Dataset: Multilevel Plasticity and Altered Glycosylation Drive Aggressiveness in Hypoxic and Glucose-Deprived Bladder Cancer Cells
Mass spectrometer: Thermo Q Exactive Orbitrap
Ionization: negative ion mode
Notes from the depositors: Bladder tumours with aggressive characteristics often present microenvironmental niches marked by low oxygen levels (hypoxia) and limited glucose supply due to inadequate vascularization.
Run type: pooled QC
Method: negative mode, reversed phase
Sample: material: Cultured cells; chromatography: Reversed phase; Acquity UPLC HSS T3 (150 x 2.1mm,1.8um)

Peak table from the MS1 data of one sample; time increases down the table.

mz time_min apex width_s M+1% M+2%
214.145 3.34 1.1e6 5 - -
145.086 3.41 3.8e6 8 8 -
250.908 3.54 1.2e6 194 - -
252.946 3.54 6.7e5 194 - -
296.982 3.58 9.4e5 17 - -
182.988 3.61 3.7e7 13 3 -
112.985 3.61 1.5e7 16 2 -
228.994 3.61 7.2e6 13 4 -
245.985 3.61 3.5e6 17 4 -
132.991 3.61 1.5e6 13 - -
366.986 3.61 1.3e6 9 7 -
201.113 3.69 1.0e6 7 - -
230.140 3.71 1.9e6 10 12 -
159.102 3.71 1.9e6 7 10 -
171.102 3.74 9.7e5 16 12 -
138.019 3.76 1.5e6 14 6 -
168.103 3.76 1.3e6 7 10 -
228.161 3.84 1.9e6 7 11 -
239.093 3.91 5.8e5 8 - -
325.855 3.95 7.7e5 249 - -
307.868 3.95 6.2e5 274 - -
222.914 3.95 6.0e5 251 - -
310.858 4.15 7.2e5 274 - -
306.938 4.15 7.0e5 228 - -
146.938 4.17 7.3e6 218 - -
190.928 4.19 8.2e6 331 - -
159.102 4.19 8.3e5 8 - -
308.865 4.24 1.8e6 259 - -
211.098 4.26 1.2e6 8 13 -
215.129 4.26 8.2e5 7 - -
102.948 4.30 1.4e6 324 - -
183.004 4.37 7.4e5 12 - -
242.177 4.39 1.2e7 7 14 -
103.919 4.39 1.3e6 332 - -
171.102 4.43 2.4e6 8 9 -
357.063 4.48 1.2e6 8 20 -
173.118 4.48 6.0e5 8 - -
401.089 4.54 1.1e6 7 21 -
152.035 4.58 6.4e5 9 - -
320.887 4.65 3.0e6 275 - -
351.219 4.69 9.5e5 7 22 -
240.911 4.85 3.3e6 316 - -
337.878 4.85 7.9e5 271 - -
158.978 4.87 2.7e6 216 - -
251.096 4.89 3.7e6 8 11 5
173.118 4.96 1.1e6 8 - -
104.927 5.02 8.0e5 288 - -
183.102 5.06 8.2e5 8 - -
209.085 5.09 1.7e6 9 9 -
221.082 5.11 1.7e6 9 13 -
236.980 5.11 1.2e6 24 6 -
370.870 5.17 6.0e5 316 - -
194.905 5.20 7.9e5 315 - -
484.270 5.24 8.1e6 6 22 4
501.260 5.24 6.5e5 8 22 -
299.198 5.35 2.0e6 7 14 -
195.906 5.41 1.3e6 277 - -
186.897 5.41 6.9e5 319 - -
189.858 5.44 1.0e7 265 3 17
197.890 5.44 6.2e6 320 - -
153.899 5.44 2.5e6 303 - -
199.887 5.44 2.0e6 315 - -
180.899 5.44 1.6e6 349 - -
180.919 5.44 1.4e6 270 - -
122.893 5.44 1.3e6 378 - -
212.885 5.44 1.1e6 320 - -
223.912 5.44 8.0e5 317 - -
243.161 5.44 5.8e5 7 - -
484.269 5.46 6.4e7 8 24 4
187.861 5.46 1.7e7 267 - -
224.909 5.46 6.4e6 284 - -
501.260 5.46 4.6e6 8 21 4
474.241 5.46 4.0e6 8 22 30
168.887 5.46 3.4e6 295 - -
207.919 5.46 2.8e6 317 - -
424.248 5.46 2.1e6 8 22 -
584.195 5.46 1.9e6 8 29 6
152.978 5.46 1.9e6 143 - -
143.864 5.46 1.8e6 264 - -
614.228 5.46 1.7e6 8 27 -
630.200 5.46 1.6e6 8 24 -
126.880 5.46 1.5e6 223 - -
923.542 5.46 1.4e6 5 48 -
123.901 5.46 1.4e6 286 - -
552.257 5.46 1.2e6 8 24 -
163.928 5.46 1.2e6 310 - -
136.909 5.46 1.2e6 334 - -
180.973 5.46 1.1e6 124 - -
185.865 5.46 9.6e5 269 - -
128.877 5.46 9.6e5 222 - -
230.956 5.46 8.2e5 137 - -
629.204 5.46 6.2e5 7 - -
214.880 5.48 1.7e7 320 - -
216.877 5.48 5.5e6 323 3 -
141.867 5.48 2.9e6 276 - -
170.884 5.48 1.0e6 292 - -
239.060 5.50 1.1e6 6 - -
355.030 5.50 9.4e5 6 17 -
294.983 5.50 8.5e5 9 - -
155.896 5.50 7.7e5 303 - -
241.899 5.52 7.2e6 279 - -
189.931 5.65 1.8e6 410 - -
257.902 5.65 6.2e5 307 - -
230.882 5.72 5.8e5 336 - -
143.107 5.83 7.1e5 428 9 -
240.903 5.96 9.3e5 311 - -
293.177 6.00 1.1e6 8 21 -
145.941 6.24 1.4e6 410 - -
200.012 6.29 7.0e5 8 - -
158.978 6.33 2.7e6 118 13 2
174.956 6.35 1.5e7 394 - -
166.924 6.35 6.0e5 397 - -
319.890 6.40 6.2e5 374 - -
191.946 6.46 3.1e6 400 - -
164.927 6.46 1.8e6 398 - -
279.161 6.46 7.0e5 8 17 -
175.968 6.46 6.3e5 380 - -
304.915 6.49 1.4e6 385 - -
146.961 6.49 1.0e6 377 - -
239.129 6.51 2.4e6 7 12 -
215.881 6.53 6.2e5 353 - -
288.937 6.55 6.2e5 388 - -
327.230 6.57 8.1e5 8 18 -
287.082 6.62 2.1e6 7 12 -
303.054 6.62 1.7e6 7 10 -
157.123 6.62 1.6e6 7 9 -
459.204 6.62 1.2e6 7 31 -
310.016 6.62 5.8e5 7 - -
194.082 6.71 2.8e6 7 11 -
242.083 6.77 4.3e6 7 15 -
225.927 6.88 8.2e5 200 - -
160.842 6.97 4.7e6 67 - -
162.839 6.97 4.4e6 67 - -
242.944 6.97 6.5e5 404 - -
255.234 6.99 7.1e5 8 17 -
182.988 7.06 4.1e6 33 - -
208.098 7.08 6.5e5 7 14 -
208.937 7.10 7.6e5 336 - -
162.839 7.17 5.2e6 12 - -
524.280 7.17 1.5e6 5 27 -
210.867 7.17 1.2e6 172 - -
500.280 7.19 2.3e6 7 26 -
160.842 7.21 5.3e6 15 - -
588.333 7.23 8.8e5 5 34 -
170.833 7.28 9.2e5 148 - -
500.280 7.34 6.2e5 7 - -
168.836 7.34 6.1e5 152 - -
162.839 7.39 5.5e6 13 - -
313.079 7.39 1.2e6 5 - -
171.139 7.39 8.5e5 11 12 -
301.098 7.39 7.6e5 7 - -
526.295 7.45 1.0e6 5 34 -
162.839 7.52 5.9e6 8 - -
158.978 7.52 2.4e6 8 - -
136.862 7.52 7.6e5 241 - -
540.332 7.59 1.1e6 7 28 -
162.839 7.61 5.9e6 8 - -
277.145 7.63 1.2e6 7 17 -
182.988 7.65 7.4e6 36 - -
160.842 7.65 6.5e6 30 - -
213.883 7.65 1.4e6 190 - -
158.978 7.74 2.3e6 61 - -
183.848 7.74 8.8e5 111 - -
185.845 7.74 5.8e5 114 - -
132.867 7.76 2.4e6 292 - -
452.280 7.76 9.2e5 7 25 -
160.842 7.78 6.8e6 36 - -
162.839 7.78 6.2e6 40 - -
134.865 7.78 2.2e6 182 - -
164.836 7.78 2.0e6 119 3 -
540.333 7.85 3.5e6 8 29 5
478.295 7.89 1.6e6 5 26 -
239.068 7.91 3.0e6 5 11 -
176.843 7.94 6.4e5 227 - -
566.348 7.96 1.8e6 7 28 7
388.157 8.00 6.5e5 7 25 -
269.213 8.09 6.0e5 13 17 -
478.295 8.11 1.7e6 7 27 -
436.285 8.14 2.4e6 7 24 -
233.155 8.14 1.0e6 7 15 -
566.348 8.18 2.6e6 7 32 7
250.145 8.25 2.6e6 7 14 -
188.861 8.27 8.0e5 164 - -
146.965 8.45 8.5e6 191 - -
186.864 8.45 1.2e6 89 - -
182.988 8.47 1.3e7 60 - -
182.988 8.74 1.3e7 38 3 -
228.994 8.74 2.6e6 183 - -
747.569 8.74 9.6e5 175 45 -
130.991 8.76 5.5e6 116 - -
804.579 8.76 1.2e6 144 49 14
165.040 8.78 1.6e6 5 - -
199.170 8.78 1.4e6 5 13 -
776.548 8.78 6.8e5 152 50 26
209.949 8.85 6.2e5 55 - -
250.145 8.94 5.1e6 7 15 -
146.010 8.99 1.6e6 251 - -
480.311 9.08 2.1e6 7 25 4
263.166 9.08 7.3e5 7 15 -
169.834 9.21 1.1e6 72 - -
